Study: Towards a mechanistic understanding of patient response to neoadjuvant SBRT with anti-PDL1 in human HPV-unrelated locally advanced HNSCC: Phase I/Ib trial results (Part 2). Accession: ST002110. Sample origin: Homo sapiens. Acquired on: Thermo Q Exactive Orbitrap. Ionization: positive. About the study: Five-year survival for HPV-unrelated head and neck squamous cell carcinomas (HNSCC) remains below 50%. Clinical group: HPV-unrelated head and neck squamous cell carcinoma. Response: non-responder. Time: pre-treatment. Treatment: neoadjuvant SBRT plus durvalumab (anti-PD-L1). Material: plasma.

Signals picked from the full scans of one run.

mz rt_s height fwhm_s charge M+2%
214.180 218 2.3e3 4 - -
733.557 218 2.1e3 11 - -
617.474 218 1.9e3 2 - -
182.022 218 1.9e3 12 - -
178.159 218 1.9e3 11 - -
213.142 218 1.8e3 15 - -
137.025 218 1.4e3 4 - -
140.996 219 2.2e3 13 - -
730.537 219 1.9e3 4 - -
526.377 219 1.9e3 9 - -
274.274 219 1.8e3 5 - -
796.524 219 8.7e3 4 - -
770.566 219 5.3e3 7 2 -
841.528 219 4.7e3 9 - -
177.077 219 4.0e3 4 - -
150.103 219 4.0e3 6 - -
814.625 219 3.2e3 9 - -
757.621 219 2.7e3 9 - -
790.620 219 2.7e3 8 - -
219.976 219 2.6e3 10 - -
125.107 219 2.4e3 5 - -
742.535 219 2.1e3 6 - -
195.993 219 2.1e3 12 - -
225.138 219 2.0e3 5 - -
717.590 219 1.6e3 9 - -
81.045 220 9.3e4 2 - -
140.082 220 4.2e4 2 - -
99.055 220 3.1e4 2 - -
136.087 220 1.5e4 5 - -
98.071 220 1.5e4 2 - -
163.098 220 1.4e4 2 - -
108.055 220 4.4e3 3 - -
538.519 220 1.7e3 4 - -
823.543 221 1.8e3 7 - -
769.558 221 3.9e3 13 - -
784.076 221 3.1e3 8 - -
600.280 221 2.1e3 13 - -
840.525 222 1.0e4 10 - -
776.231 222 9.4e3 3 1 50
896.469 222 4.2e3 3 - -
793.556 222 3.7e3 10 2 -
842.524 222 3.3e3 9 - -
868.542 222 2.5e3 11 - -
569.340 222 2.4e3 14 - -
797.083 222 2.2e3 10 2 -
792.551 222 2.0e3 4 - -
809.082 222 1.8e3 4 - -
71.060 222 7.8e3 2 - -
98.071 222 6.7e3 3 - -
93.057 222 1.2e3 5 - -
140.011 223 1.7e3 10 - -
585.270 223 1.2e5 3 1 7
88.112 223 8.2e4 5 1 -
629.234 223 3.8e4 3 1 8
299.137 223 1.3e4 3 - -
607.252 223 1.2e4 3 1 -
584.262 223 1.0e4 3 - -
687.192 223 6.3e3 2 - -
256.820 223 6.0e3 2 - -
651.216 223 5.0e3 2 - -
645.207 223 4.4e3 3 - -
130.095 223 4.0e3 10 - -
200.859 223 3.9e3 4 - -
189.962 223 3.7e3 4 - -
254.823 223 3.6e3 4 - -
154.880 223 3.6e3 3 - -
106.000 223 3.5e3 7 - -
796.075 223 3.3e3 13 - -
886.509 223 2.8e3 7 - -
258.980 223 2.5e3 5 - -
261.130 223 2.4e3 4 - -
74.096 224 2.9e5 4 1 -
103.955 224 2.8e5 2 1 40
90.977 224 2.6e5 3 - -
89.068 224 1.8e5 6 1 -
121.974 224 1.3e5 5 1 31
82.945 224 1.1e5 4 - -
158.964 224 9.6e4 3 - -
132.003 224 8.9e4 3 1 -
153.139 224 8.8e4 3 1 -
247.166 224 8.0e4 2 1 -
226.951 224 7.8e4 3 - -
216.922 224 7.6e4 2 - -
145.979 224 5.2e4 3 - -
150.128 224 5.0e4 3 1 -
107.967 224 3.5e4 3 - -
86.096 224 3.4e4 3 - -
96.922 224 3.0e4 3 - -
122.096 224 2.8e4 3 - -
203.933 224 2.8e4 4 - -
138.906 224 2.7e4 4 - -
148.935 224 2.5e4 3 - -
147.977 224 2.4e4 3 - -
162.907 224 2.3e4 3 - -
148.993 224 2.1e4 3 - -
121.966 224 2.0e4 3 - -
218.919 224 2.0e4 2 - -
206.894 224 1.8e4 3 - -
88.076 224 1.8e4 11 - -
158.998 224 1.8e4 2 - -
194.118 224 1.7e4 3 - -
118.122 224 1.7e4 3 - -
140.903 224 1.6e4 4 - -
88.068 224 1.5e4 6 - -
130.159 224 1.5e4 2 - -
185.115 224 1.4e4 8 - -
198.862 224 1.4e4 3 - -
179.933 224 1.3e4 3 - -
231.928 224 1.3e4 3 - -
208.891 224 1.2e4 2 - -
281.164 224 1.2e4 28 - -
838.509 224 1.1e4 9 1 -
196.865 224 1.1e4 3 - -
98.919 224 1.1e4 3 - -
190.902 224 1.1e4 2 - -
798.540 224 1.0e4 4 - -
217.104 224 9.8e3 9 - -
262.180 224 9.4e3 3 - -
150.932 224 9.2e3 2 - -
165.113 224 9.1e3 3 - -
160.996 224 9.0e3 2 - -
848.538 224 9.0e3 3 1 -
123.964 224 8.9e3 3 - -
199.990 224 8.8e3 3 - -
316.848 224 8.7e3 4 - -
232.896 224 8.7e3 3 - -
294.939 224 8.7e3 3 - -
106.039 224 8.6e3 4 - -
181.930 224 8.3e3 3 - -
306.819 224 8.3e3 3 - -
173.078 224 8.1e3 6 - -
165.925 224 7.9e3 3 - -
354.285 224 7.5e3 8 - -
236.998 224 7.4e3 6 - -
65.019 224 7.1e3 3 - -
163.001 224 7.1e3 6 - -
248.056 224 7.0e3 3 - -
111.092 224 6.8e3 4 - -
137.096 224 6.7e3 3 - -
116.082 224 6.5e3 3 - -
274.881 224 6.3e3 2 - -
116.107 224 6.2e3 3 - -
250.177 224 6.1e3 6 - -
116.143 224 5.8e3 2 - -
243.941 224 5.8e3 2 - -
833.649 224 5.7e3 6 - -
174.938 224 5.7e3 2 - -
182.154 224 5.7e3 3 - -
359.240 224 5.6e3 3 - -
220.865 224 5.5e3 3 - -
171.185 224 5.2e3 3 - -
90.091 224 5.1e3 3 - -
148.112 224 5.1e3 2 - -
866.538 224 4.9e3 9 1 -
352.897 224 4.7e3 2 - -
230.894 224 4.6e3 3 - -
844.524 224 4.6e3 4 - -
123.941 224 4.5e3 3 - -
127.086 224 4.4e3 4 - -
308.816 224 4.3e3 2 - -
865.527 224 4.3e3 4 - -
807.633 224 4.2e3 6 - -
123.092 224 4.1e3 14 - -
135.003 224 4.1e3 3 - -
276.878 224 3.8e3 2 - -
120.102 224 3.7e3 2 - -
115.086 224 3.7e3 3 - -
178.123 224 3.6e3 2 - -
167.922 224 3.5e3 4 - -
568.426 224 3.5e3 2 - -
242.847 224 3.4e3 2 - -
171.943 224 3.4e3 3 - -
204.934 224 3.4e3 2 - -
223.884 224 3.4e3 3 - -
906.497 224 3.4e3 3 - -
155.154 224 3.2e3 3 - -
164.998 224 3.1e3 3 - -
876.568 224 3.0e3 3 - -
836.668 224 3.0e3 11 - -
137.948 224 3.0e3 3 - -
818.565 224 2.7e3 4 - -
78.031 224 2.7e3 3 - -
125.107 224 2.6e3 3 - -
152.107 224 2.4e3 3 - -
880.477 224 2.4e3 8 - -
119.058 224 2.4e3 4 - -
210.977 224 2.4e3 2 - -
112.112 224 2.4e3 3 - -
783.514 224 2.3e3 12 - -
261.892 224 2.2e3 5 - -
443.334 224 2.2e3 9 - -
142.900 224 2.2e3 4 - -
222.052 224 2.0e3 6 - -
604.310 224 2.0e3 6 - -
780.551 224 1.4e5 4 1 -
69.045 224 8.8e4 3 1 -
828.550 224 3.1e4 4 - -
725.556 224 2.5e4 11 - -
136.112 224 1.5e4 3 - -
184.889 224 1.0e4 3 - -
79.990 224 9.9e3 3 - -
830.564 224 9.6e3 3 1 -
834.597 224 9.5e3 6 - -
242.925 224 9.3e3 3 - -
176.143 224 8.0e3 3 - -
797.527 224 6.0e3 4 - -
128.143 224 5.8e3 2 - -
850.552 224 5.8e3 4 1 -
824.554 224 5.4e3 3 1 -
233.110 224 5.3e3 15 - -
141.102 224 5.1e3 3 - -
778.535 224 5.1e3 3 1 -
108.081 224 5.1e3 3 - -
112.896 224 4.8e3 2 - -
184.133 224 4.0e3 2 - -
225.915 224 3.8e3 3 - -
792.587 224 3.7e3 2 - -
142.123 224 3.6e3 5 - -
788.554 224 3.4e3 3 - -
864.521 224 3.2e3 8 - -
129.102 224 3.2e3 3 - -
244.960 224 3.0e3 3 - -
174.128 224 3.0e3 5 - -
192.138 224 3.0e3 7 - -
854.566 224 2.1e3 4 - -
144.113 224 2.1e3 4 - -
229.141 224 2.0e3 5 - -
808.076 224 2.0e3 7 - -
162.112 224 1.7e3 4 - -
256.152 224 1.5e3 8 - -
230.248 225 5.7e4 2 1 -
304.300 225 5.7e4 2 1 -
804.551 225 1.8e4 3 1 -
194.154 225 1.6e4 3 - -
173.201 225 1.4e4 3 - -
94.065 225 9.5e3 2 - -
184.170 225 9.1e3 3 - -
225.138 225 6.4e3 2 - -
795.068 225 5.0e3 6 - -
226.216 225 4.3e3 6 - -
70.065 225 4.0e3 3 - -
505.308 225 1.9e3 4 - -
145.170 225 8.6e4 2 - -
100.112 225 4.9e4 2 - -
140.068 225 3.5e4 2 - -
332.331 225 2.7e4 2 1 -
258.279 225 2.0e4 2 - -
256.299 225 9.3e3 2 - -
132.102 225 4.4e3 3 - -
360.362 225 4.1e3 4 - -
117.138 226 2.3e4 2 - -
519.324 226 2.2e4 3 - -
125.082 226 8.0e3 6 - -
95.044 228 3.4e5 4 - -
354.931 228 3.3e5 4 - -
204.020 228 2.8e5 3 - -
221.994 228 2.8e5 5 - -
288.640 228 2.6e5 4 - -
317.660 228 2.4e5 3 - -
180.044 228 2.1e5 4 - -
810.600 228 2.1e5 4 - -
94.547 228 2.1e5 4 - -
184.073 228 2.0e5 4 - -
73.532 228 2.0e5 3 - -
808.582 228 1.9e5 4 - -
185.988 228 1.8e5 4 - -
343.924 228 1.8e5 2 - -
103.011 228 1.7e5 4 - -
114.558 228 1.7e5 3 - -
184.017 228 1.5e5 10 - -
134.530 228 1.5e5 8 - -
295.648 228 1.4e5 3 - -
289.631 228 1.3e5 3 - -
121.023 228 1.3e5 3 - -
123.049 228 1.3e5 5 - -
119.523 228 1.3e5 2 - -
279.647 228 1.2e5 1 - -
186.000 228 1.1e5 2 - -
812.613 228 1.1e5 4 - -
398.761 228 1.1e5 2 - -
336.909 228 9.7e4 2 - -
478.292 228 9.7e4 2 - -
125.038 228 9.6e4 2 - -
162.993 228 8.5e4 2 - -
94.545 228 3.0e5 3 - -
182.962 228 2.4e5 9 - -
341.923 228 2.1e5 5 - -
546.354 228 1.9e5 4 - -
167.986 228 1.8e5 6 - -
731.605 228 1.7e5 4 - -
298.144 228 1.6e5 3 - -
813.683 228 1.5e5 4 - -
104.030 228 1.5e5 4 - -
240.099 228 1.5e5 4 - -
104.955 228 1.4e5 4 - -
122.964 228 1.3e5 5 - -
811.667 228 1.3e5 4 - -
756.553 228 1.1e5 3 - -
315.929 228 8.5e4 4 - -
184.010 228 7.8e4 2 - -
208.039 228 3.2e5 4 - -
166.980 228 3.1e5 8 - -
288.633 228 3.0e5 4 - -
343.285 228 2.7e5 4 - -
225.972 228 2.5e5 5 - -
118.028 228 2.3e5 6 - -
91.008 228 2.2e5 15 - -
112.516 228 2.1e5 8 - -
131.022 228 2.1e5 5 - -
104.008 228 2.0e5 4 - -
95.003 228 1.9e5 4 - -
161.995 228 1.8e5 3 - -
243.002 228 1.8e5 9 - -
189.489 228 1.3e5 2 - -
108.523 228 1.3e5 8 - -
179.991 228 1.2e5 11 - -
544.339 228 1.2e5 3 - -
378.242 228 1.0e5 4 - -
326.880 228 9.7e4 3 - -
729.590 228 9.5e4 2 - -
120.025 229 2.9e5 4 - -
419.754 229 1.5e5 5 - -
478.328 229 1.3e5 5 - -
204.010 229 1.2e5 9 - -
421.264 229 1.0e5 5 - -
81.996 229 9.7e4 4 - -
133.993 229 3.4e5 17 - -
142.987 229 2.8e5 11 - -
211.010 229 2.5e5 5 - -
209.018 229 2.1e5 8 - -
92.503 229 1.7e5 8 - -
131.024 229 1.4e5 5 - -
150.988 229 1.4e5 4 - -
214.014 229 1.0e5 4 - -
413.779 229 9.9e4 3 - -
705.581 229 9.3e4 3 - -
123.955 229 9.2e4 8 - -
185.007 229 3.4e5 11 - -
407.249 229 3.2e5 4 - -
132.032 229 3.1e5 9 - -
142.984 229 2.7e5 11 - -
86.559 229 1.8e5 3 - -
430.747 229 1.7e5 3 - -
116.517 229 1.6e5 4 - -
96.515 229 1.5e5 9 - -
137.037 229 1.5e5 9 - -
184.013 229 1.2e5 9 - -
108.961 229 1.1e5 9 - -
153.948 229 1.1e5 14 - -
141.951 229 1.1e5 4 - -
420.763 230 2.9e5 4 - -
344.014 230 2.6e5 5 - -
302.019 230 1.5e5 5 - -
129.524 230 1.3e5 7 - -
701.558 230 1.3e5 3 - -
483.982 230 1.2e5 8 - -
527.003 230 1.1e5 2 - -
182.022 230 3.4e5 17 - -
95.060 230 1.9e5 8 - -
121.958 230 1.8e5 6 - -
418.747 230 1.6e5 4 - -
153.138 230 1.4e5 6 - -
311.661 230 1.3e5 4 - -
342.014 230 1.2e5 5 - -
326.937 230 1.2e5 20 - -
88.112 230 1.2e5 17 - -
137.964 230 1.1e5 6 - -
102.128 230 3.3e5 19 - -
525.008 230 2.4e5 7 - -
380.255 230 2.1e5 4 - -
183.985 230 2.0e5 7 - -
173.030 230 1.9e5 9 - -
154.967 230 1.8e5 6 - -
177.087 230 1.3e5 7 - -
369.351 230 1.1e5 7 - -
481.981 231 3.0e5 16 - -
349.007 231 2.6e5 8 - -
145.980 231 2.2e5 10 - -
408.258 231 2.1e5 4 - -
99.959 231 2.0e5 16 - -
142.967 231 1.2e5 22 - -
133.063 231 1.1e5 4 - -
81.045 231 2.7e5 17 - -
193.977 231 1.7e5 7 - -
146.989 231 6.2e4 2 - -
114.519 231 2.2e5 2 - -
484.979 231 1.6e5 7 - -
202.509 231 8.5e4 2 - -
305.017 232 6.8e4 4 - -
139.924 232 6.4e4 2 - -
69.994 233 2.6e5 8 - -
70.492 233 2.5e5 8 - -
159.986 233 1.7e5 14 - -
166.999 233 1.2e5 9 - -
84.066 233 1.1e5 4 - -
145.170 233 7.9e4 4 - -
517.958 233 7.1e4 7 - -
134.928 233 1.1e5 6 - -
133.930 233 1.0e5 5 - -
150.128 233 6.2e4 3 - -
